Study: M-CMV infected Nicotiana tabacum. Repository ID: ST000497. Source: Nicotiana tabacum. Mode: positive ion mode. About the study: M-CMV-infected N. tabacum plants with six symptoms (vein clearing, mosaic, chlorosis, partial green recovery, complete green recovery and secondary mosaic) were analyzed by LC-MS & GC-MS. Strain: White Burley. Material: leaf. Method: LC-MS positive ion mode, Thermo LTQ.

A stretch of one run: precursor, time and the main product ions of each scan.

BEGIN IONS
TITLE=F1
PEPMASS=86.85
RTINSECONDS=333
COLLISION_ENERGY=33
86.03 3
86.93 100
END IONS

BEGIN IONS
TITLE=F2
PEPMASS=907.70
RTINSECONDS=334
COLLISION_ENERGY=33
553.47 100
554.44 31
597.13 3
627.65 2
628.49 4
629.37 16
630.36 4
END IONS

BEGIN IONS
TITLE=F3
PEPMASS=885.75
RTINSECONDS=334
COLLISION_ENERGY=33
547.44 50
548.42 16
575.38 3
579.45 4
607.38 100
608.43 28
857.85 15
858.88 7
END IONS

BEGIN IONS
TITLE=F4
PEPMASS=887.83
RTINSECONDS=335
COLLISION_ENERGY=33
547.55 40
548.52 16
549.52 4
575.50 3
579.62 2
591.44 4
607.50 100
608.48 33
609.49 14
857.88 14
858.88 8
859.90 3
END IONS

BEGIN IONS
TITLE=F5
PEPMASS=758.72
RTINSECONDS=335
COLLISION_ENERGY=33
249.04 12
265.01 8
267.11 12
281.23 100
282.24 23
298.79 40
299.92 9
325.08 11
327.07 7
341.19 24
344.72 5
355.07 11
358.73 14
415.11 15
429.14 37
430.24 10
503.04 41
504.16 8
END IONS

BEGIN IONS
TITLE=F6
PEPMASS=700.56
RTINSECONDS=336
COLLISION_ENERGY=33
269.08 4
339.41 2
357.27 47
358.36 10
375.23 8
385.20 4
393.39 2
411.45 2
429.37 100
430.39 17
519.77 3
681.38 20
682.44 8
683.51 77
END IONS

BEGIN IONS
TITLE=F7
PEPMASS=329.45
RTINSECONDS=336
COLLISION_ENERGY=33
282.38 4
283.35 2
296.63 5
310.34 5
311.28 100
312.40 22
END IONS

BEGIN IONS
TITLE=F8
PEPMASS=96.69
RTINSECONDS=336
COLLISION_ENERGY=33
95.85 100
97.00 39
END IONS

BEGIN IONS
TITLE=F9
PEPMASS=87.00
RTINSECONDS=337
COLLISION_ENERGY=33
86.94 100
END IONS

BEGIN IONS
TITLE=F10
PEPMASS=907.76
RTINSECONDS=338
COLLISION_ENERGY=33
553.35 100
554.37 29
597.20 3
628.62 4
629.48 16
630.39 4
END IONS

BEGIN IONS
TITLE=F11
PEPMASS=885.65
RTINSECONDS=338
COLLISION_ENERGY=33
547.47 55
548.45 14
575.44 3
579.42 4
607.36 100
608.45 24
857.78 16
858.88 7
END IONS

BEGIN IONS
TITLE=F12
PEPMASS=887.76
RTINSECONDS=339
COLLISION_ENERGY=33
547.51 41
548.46 19
549.48 4
575.40 3
579.52 3
591.48 17
592.51 3
607.44 100
608.45 35
609.51 21
610.50 5
857.73 15
858.80 8
859.77 2
869.58 5
END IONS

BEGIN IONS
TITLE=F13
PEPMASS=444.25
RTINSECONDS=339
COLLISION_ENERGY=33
261.22 100
315.40 13
317.21 15
319.17 11
368.73 13
375.06 11
377.08 13
401.31 11
410.98 12
415.48 37
416.30 54
417.44 43
425.31 17
426.51 17
427.30 17
428.31 35
429.38 63
430.49 87
END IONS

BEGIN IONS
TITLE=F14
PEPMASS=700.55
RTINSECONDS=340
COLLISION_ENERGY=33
269.31 4
357.20 54
358.37 7
375.13 10
411.64 3
429.26 100
430.41 18
681.39 29
682.63 21
683.53 90
END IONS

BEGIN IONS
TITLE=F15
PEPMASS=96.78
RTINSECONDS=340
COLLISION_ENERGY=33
95.87 100
96.99 24
END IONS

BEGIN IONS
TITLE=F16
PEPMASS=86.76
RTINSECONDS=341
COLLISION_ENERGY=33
86.88 100
END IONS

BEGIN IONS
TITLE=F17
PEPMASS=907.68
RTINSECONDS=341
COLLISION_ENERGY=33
553.37 100
554.44 28
597.24 4
628.56 4
629.41 16
630.48 5
END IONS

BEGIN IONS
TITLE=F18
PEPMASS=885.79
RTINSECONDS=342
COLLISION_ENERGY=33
547.51 52
548.57 14
575.53 3
579.50 4
607.46 100
608.47 27
857.72 15
858.85 9
END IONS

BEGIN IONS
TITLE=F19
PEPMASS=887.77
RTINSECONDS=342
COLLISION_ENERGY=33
531.53 5
547.49 43
548.46 16
549.51 3
575.37 3
579.50 3
591.52 74
592.48 11
606.78 7
607.45 100
608.43 35
609.45 47
610.50 9
857.84 14
858.80 7
859.81 3
869.57 22
870.64 4
END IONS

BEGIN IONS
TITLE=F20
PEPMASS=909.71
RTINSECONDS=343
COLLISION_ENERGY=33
287.04 3
537.38 29
538.49 9
553.49 100
554.46 37
555.49 20
556.45 4
581.42 7
587.52 14
588.59 4
597.06 3
613.49 10
614.44 4
628.65 4
629.38 25
630.53 12
631.42 47
632.46 13
END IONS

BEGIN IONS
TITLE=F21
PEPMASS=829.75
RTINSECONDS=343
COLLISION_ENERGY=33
333.45 7
453.45 5
519.55 100
520.52 23
521.59 2
551.52 75
552.52 20
667.72 2
691.61 2
717.58 2
731.69 7
732.83 2
771.68 4
END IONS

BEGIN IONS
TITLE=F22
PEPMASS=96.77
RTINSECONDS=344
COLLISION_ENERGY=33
95.91 100
96.89 47
END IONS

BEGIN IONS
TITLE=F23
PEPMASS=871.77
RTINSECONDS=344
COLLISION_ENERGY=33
533.39 55
534.43 15
592.65 24
593.53 100
594.48 28
END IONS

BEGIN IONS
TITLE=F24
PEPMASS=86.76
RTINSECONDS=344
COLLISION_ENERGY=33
69.01 1
70.03 1
86.82 100
END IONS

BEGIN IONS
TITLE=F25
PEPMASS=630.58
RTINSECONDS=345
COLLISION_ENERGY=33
333.33 5
335.41 19
337.46 6
503.60 3
521.61 4
539.71 2
595.60 20
613.66 100
END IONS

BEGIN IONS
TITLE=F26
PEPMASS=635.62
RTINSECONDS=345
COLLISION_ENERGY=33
301.27 34
302.36 5
304.34 2
335.35 31
336.25 3
353.45 12
357.36 100
358.42 13
498.71 2
END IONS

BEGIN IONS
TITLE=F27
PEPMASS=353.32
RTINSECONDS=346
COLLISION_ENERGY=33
109.08 14
183.15 42
201.08 19
216.88 43
227.00 50
298.44 18
302.31 28
303.29 16
321.22 23
334.74 20
335.41 100
336.60 25
END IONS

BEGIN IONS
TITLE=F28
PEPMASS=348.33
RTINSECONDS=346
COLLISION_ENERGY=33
331.17 100
END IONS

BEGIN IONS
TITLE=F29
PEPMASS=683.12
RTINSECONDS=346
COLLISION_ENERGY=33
264.36 12
341.34 44
355.06 20
358.65 22
369.43 25
413.19 22
429.12 79
519.46 19
608.93 12
646.23 17
649.54 12
650.81 17
651.73 14
663.64 16
664.76 100
665.79 46
667.48 40
668.66 24
END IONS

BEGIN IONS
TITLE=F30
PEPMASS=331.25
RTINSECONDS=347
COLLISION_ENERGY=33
313.31 100
END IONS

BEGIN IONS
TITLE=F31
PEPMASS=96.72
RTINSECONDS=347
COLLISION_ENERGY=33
95.88 100
97.03 16
END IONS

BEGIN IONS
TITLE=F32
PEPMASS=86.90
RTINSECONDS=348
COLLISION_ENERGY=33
85.94 5
86.91 100
END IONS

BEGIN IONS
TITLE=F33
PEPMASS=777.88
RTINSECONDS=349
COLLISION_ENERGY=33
496.79 6
497.49 43
498.61 12
521.54 100
522.65 26
595.64 8
719.64 24
END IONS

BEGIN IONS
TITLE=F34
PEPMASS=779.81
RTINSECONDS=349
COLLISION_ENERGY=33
497.49 100
498.47 25
521.44 30
522.56 26
523.45 45
524.55 11
595.65 9
596.71 4
719.64 48
720.63 17
721.75 3
END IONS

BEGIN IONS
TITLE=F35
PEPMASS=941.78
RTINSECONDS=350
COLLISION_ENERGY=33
405.33 3
497.49 8
523.51 4
659.57 100
660.58 27
683.57 2
685.55 52
686.61 16
779.77 9
780.74 3
END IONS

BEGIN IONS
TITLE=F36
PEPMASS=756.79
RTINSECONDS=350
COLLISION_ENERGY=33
341.55 14
367.79 12
455.47 48
456.73 75
478.47 31
481.63 18
483.67 100
496.71 21
500.44 60
537.70 12
551.73 46
619.76 22
657.85 13
720.69 32
721.84 49
737.79 68
738.44 39
739.35 17
END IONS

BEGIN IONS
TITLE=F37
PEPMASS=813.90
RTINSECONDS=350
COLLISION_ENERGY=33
425.37 3
519.53 100
520.53 24
535.42 65
536.47 16
703.76 6
704.75 2
END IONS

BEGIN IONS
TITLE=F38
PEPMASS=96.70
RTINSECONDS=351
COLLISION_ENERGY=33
95.91 100
96.96 20
END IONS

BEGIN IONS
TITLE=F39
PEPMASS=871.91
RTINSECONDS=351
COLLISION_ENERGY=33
533.38 47
534.43 15
561.44 2
591.69 2
592.66 21
593.49 100
594.45 31
804.65 4
END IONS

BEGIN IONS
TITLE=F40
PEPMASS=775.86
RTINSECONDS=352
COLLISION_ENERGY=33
313.34 3
339.43 3
493.55 6
495.40 100
496.46 22
521.55 42
522.50 10
523.55 3
612.55 5
END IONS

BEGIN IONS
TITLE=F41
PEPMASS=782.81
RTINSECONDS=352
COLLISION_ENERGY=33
483.54 8
497.44 68
498.47 100
499.43 19
500.48 4
502.47 5
509.75 5
520.09 12
523.41 49
524.55 60
525.57 14
584.62 4
646.73 8
721.62 11
722.79 7
747.56 14
764.74 6
765.72 7
END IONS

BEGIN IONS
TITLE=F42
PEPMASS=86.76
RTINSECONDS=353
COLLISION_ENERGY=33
86.02 6
86.91 100
END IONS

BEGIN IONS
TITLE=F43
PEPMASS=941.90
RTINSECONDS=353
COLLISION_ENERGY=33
405.23 3
497.54 6
523.59 4
657.69 3
659.51 100
660.55 26
685.63 70
686.71 20
779.90 9
780.85 4
804.73 2
END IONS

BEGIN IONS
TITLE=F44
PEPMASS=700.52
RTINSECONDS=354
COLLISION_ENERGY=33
269.22 5
357.36 49
358.34 7
374.74 2
375.38 6
429.33 93
430.40 12
447.57 3
564.80 3
631.20 3
641.59 3
663.67 3
665.97 3
667.80 3
669.86 4
681.44 38
682.84 23
683.48 100
END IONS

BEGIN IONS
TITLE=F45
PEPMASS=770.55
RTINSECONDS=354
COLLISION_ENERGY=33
337.39 29
339.45 20
463.64 14
464.47 17
491.42 31
493.50 12
495.50 36
496.59 19
499.13 13
523.54 32
573.67 100
590.93 18
591.78 95
627.75 16
735.50 19
736.52 12
752.15 16
753.13 12
END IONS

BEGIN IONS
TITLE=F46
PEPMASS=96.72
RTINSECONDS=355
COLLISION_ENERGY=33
95.80 100
96.92 18
END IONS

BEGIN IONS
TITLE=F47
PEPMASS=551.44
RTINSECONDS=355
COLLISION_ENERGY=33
175.15 14
197.14 12
209.10 14
211.14 10
223.14 13
265.26 16
277.33 10
333.36 12
345.45 23
349.31 11
359.29 15
397.48 13
411.61 21
429.47 29
451.44 10
459.53 12
495.56 39
533.57 100
END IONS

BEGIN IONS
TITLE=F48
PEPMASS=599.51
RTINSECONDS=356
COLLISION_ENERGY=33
183.17 14
191.02 22
209.17 16
221.10 13
223.14 18
247.27 14
265.20 13
275.15 14
283.30 15
289.32 15
411.55 31
427.33 18
429.48 34
509.60 16
531.67 13
549.70 86
567.51 100
581.64 58
END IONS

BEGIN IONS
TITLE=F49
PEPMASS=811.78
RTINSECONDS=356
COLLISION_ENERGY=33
315.32 6
519.56 100
520.58 25
533.36 86
534.42 20
649.67 3
END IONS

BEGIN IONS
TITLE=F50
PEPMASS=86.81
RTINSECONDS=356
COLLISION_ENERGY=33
86.06 7
86.89 100
END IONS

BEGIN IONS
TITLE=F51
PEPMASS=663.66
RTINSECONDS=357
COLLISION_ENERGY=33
495.50 9
551.40 60
552.48 7
607.36 100
608.50 9
END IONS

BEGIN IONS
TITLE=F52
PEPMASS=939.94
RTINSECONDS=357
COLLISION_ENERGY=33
405.28 3
497.57 7
498.55 2
521.56 5
657.66 3
659.66 100
660.64 25
683.67 80
684.64 24
685.75 2
777.80 11
778.82 4
END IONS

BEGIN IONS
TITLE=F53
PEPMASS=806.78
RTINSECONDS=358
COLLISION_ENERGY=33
519.45 3
520.69 7
521.50 18
522.47 7
523.46 5
524.46 3
525.48 7
526.53 4
623.00 4
623.62 22
624.70 9
747.50 100
748.61 27
END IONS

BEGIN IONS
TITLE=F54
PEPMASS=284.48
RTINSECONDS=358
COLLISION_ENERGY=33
87.92 89
94.82 10
96.92 12
101.97 100
116.02 56
121.07 9
130.10 25
135.04 12
144.08 22
158.11 27
172.18 22
186.10 37
200.26 42
214.29 39
228.30 29
242.35 18
265.35 10
266.50 10
END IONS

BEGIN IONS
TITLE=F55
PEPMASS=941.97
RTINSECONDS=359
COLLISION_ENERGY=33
405.37 2
497.56 4
498.59 4
521.50 2
522.56 4
659.65 56
660.61 90
661.62 21
662.60 2
683.65 49
684.66 100
685.65 24
686.75 3
777.92 4
778.78 11
779.77 4
END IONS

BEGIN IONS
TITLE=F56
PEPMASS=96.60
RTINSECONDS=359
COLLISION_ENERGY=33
95.89 100
96.99 21
END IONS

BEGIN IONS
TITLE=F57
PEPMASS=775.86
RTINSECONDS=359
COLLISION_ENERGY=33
497.59 56
498.53 12
519.50 100
520.54 22
END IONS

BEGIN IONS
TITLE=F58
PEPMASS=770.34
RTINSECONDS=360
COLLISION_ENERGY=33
311.28 14
411.20 15
467.60 31
491.39 41
492.34 26
495.60 49
523.54 100
537.80 14
577.59 17
591.65 71
628.02 27
683.57 14
701.16 29
709.81 16
737.92 22
739.35 15
750.61 16
751.59 20
END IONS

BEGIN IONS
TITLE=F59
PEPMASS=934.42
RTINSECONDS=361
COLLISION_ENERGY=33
287.24 10
313.41 25
337.42 14
575.74 22
592.61 6
593.50 18
594.32 22
595.33 24
596.44 15
653.34 38
654.28 100
655.43 50
656.46 30
872.66 5
873.78 7
901.96 6
914.86 6
915.81 7
END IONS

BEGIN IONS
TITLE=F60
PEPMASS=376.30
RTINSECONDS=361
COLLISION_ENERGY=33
341.49 2
359.19 100
END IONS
